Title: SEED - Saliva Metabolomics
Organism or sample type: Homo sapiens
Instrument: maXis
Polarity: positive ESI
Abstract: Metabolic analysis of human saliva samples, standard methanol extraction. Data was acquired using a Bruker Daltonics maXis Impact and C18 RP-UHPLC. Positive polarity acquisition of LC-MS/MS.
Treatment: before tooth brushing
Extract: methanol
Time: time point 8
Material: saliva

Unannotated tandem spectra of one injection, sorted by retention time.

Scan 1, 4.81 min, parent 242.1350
168.061 -> I=999;
170.058 -> I=261;
115.057 -> I=193;
116.065 -> I=166;
151.035 -> I=160;
133.091 -> I=94;
131.075 -> I=83;
169.064 -> I=82;
139.033 -> I=79;
132.085 -> I=74;
117.069 -> I=54

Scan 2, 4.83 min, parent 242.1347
168.061 -> I=999;
170.058 -> I=254;
151.034 -> I=187;
116.064 -> I=158;
131.074 -> I=146;
153.035 -> I=144;
115.056 -> I=141;
132.082 -> I=90;
110.073 -> I=76;
169.061 -> I=60;
133.089 -> I=57;
181.089 -> I=54;
166.045 -> I=53

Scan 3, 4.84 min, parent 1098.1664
136.079 -> I=999;
120.084 -> I=385;
187.147 -> I=238;
86.098 -> I=222;
110.072 -> I=198;
212.110 -> I=159;
129.105 -> I=147;
612.798 -> I=147;
297.200 -> I=142;
279.102 -> I=111;
555.306 -> I=105;
284.148 -> I=102;
201.128 -> I=97;
718.344 -> I=96;
369.185 -> I=95;
379.238 -> I=95;
126.056 -> I=95;
138.060 -> I=92

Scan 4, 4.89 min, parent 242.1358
168.061 -> I=999;
116.064 -> I=256;
170.058 -> I=200;
151.033 -> I=176;
115.057 -> I=176;
131.075 -> I=103;
153.031 -> I=68;
110.072 -> I=64;
83.088 -> I=64;
152.039 -> I=48;
84.084 -> I=48;
169.067 -> I=45

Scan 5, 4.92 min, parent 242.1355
168.060 -> I=999;
170.057 -> I=314;
116.064 -> I=244;
131.076 -> I=210;
115.057 -> I=189;
151.033 -> I=116;
132.083 -> I=85;
133.091 -> I=81;
169.058 -> I=63;
153.035 -> I=51;
110.074 -> I=49

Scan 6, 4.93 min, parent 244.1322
168.060 -> I=999;
170.058 -> I=417;
116.064 -> I=319;
115.057 -> I=256;
153.033 -> I=172;
151.031 -> I=142;
169.064 -> I=118;
132.081 -> I=96;
117.060 -> I=54;
105.071 -> I=51;
152.042 -> I=49

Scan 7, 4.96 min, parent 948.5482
136.078 -> I=999;
120.084 -> I=689;
86.099 -> I=302;
110.073 -> I=218;
199.185 -> I=205;
212.107 -> I=198;
129.104 -> I=182;
297.196 -> I=182;
325.194 -> I=161;
159.093 -> I=134;
201.129 -> I=111;
603.288 -> I=104;
84.046 -> I=95;
91.057 -> I=93;
302.102 -> I=86;
298.198 -> I=73;
204.090 -> I=72;
215.107 -> I=72

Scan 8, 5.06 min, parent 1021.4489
136.078 -> I=999;
120.083 -> I=472;
86.099 -> I=268;
199.185 -> I=249;
110.072 -> I=185;
212.108 -> I=183;
325.194 -> I=127;
129.105 -> I=124;
227.180 -> I=115;
155.084 -> I=111;
119.052 -> I=102;
603.295 -> I=92;
121.086 -> I=84;
789.351 -> I=84;
297.197 -> I=79;
612.793 -> I=78;
200.140 -> I=72;
87.057 -> I=70

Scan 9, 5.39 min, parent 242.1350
168.061 -> I=999;
170.059 -> I=313;
151.033 -> I=264;
116.063 -> I=212;
169.064 -> I=173;
115.057 -> I=166;
153.037 -> I=131;
149.012 -> I=48;
141.032 -> I=47;
117.065 -> I=45;
131.074 -> I=44;
133.092 -> I=44;
140.031 -> I=42

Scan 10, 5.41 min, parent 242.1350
168.060 -> I=999;
151.035 -> I=314;
170.058 -> I=286;
116.065 -> I=195;
115.057 -> I=189;
117.060 -> I=134;
169.062 -> I=101;
131.076 -> I=99;
153.032 -> I=84;
152.039 -> I=67;
110.074 -> I=65;
132.080 -> I=54;
171.063 -> I=54;
91.056 -> I=51;
166.045 -> I=51;
133.090 -> I=49;
167.029 -> I=49

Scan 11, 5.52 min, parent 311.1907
209.122 -> I=999;
153.058 -> I=343;
237.115 -> I=324;
191.110 -> I=244;
111.046 -> I=150;
210.125 -> I=110;
181.054 -> I=73;
163.114 -> I=51;
163.042 -> I=46;
192.113 -> I=44;
109.101 -> I=40

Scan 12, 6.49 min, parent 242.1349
168.061 -> I=999;
151.034 -> I=161;
116.063 -> I=116;
115.057 -> I=115;
170.057 -> I=109;
169.062 -> I=78;
153.032 -> I=56;
117.061 -> I=47;
149.018 -> I=42
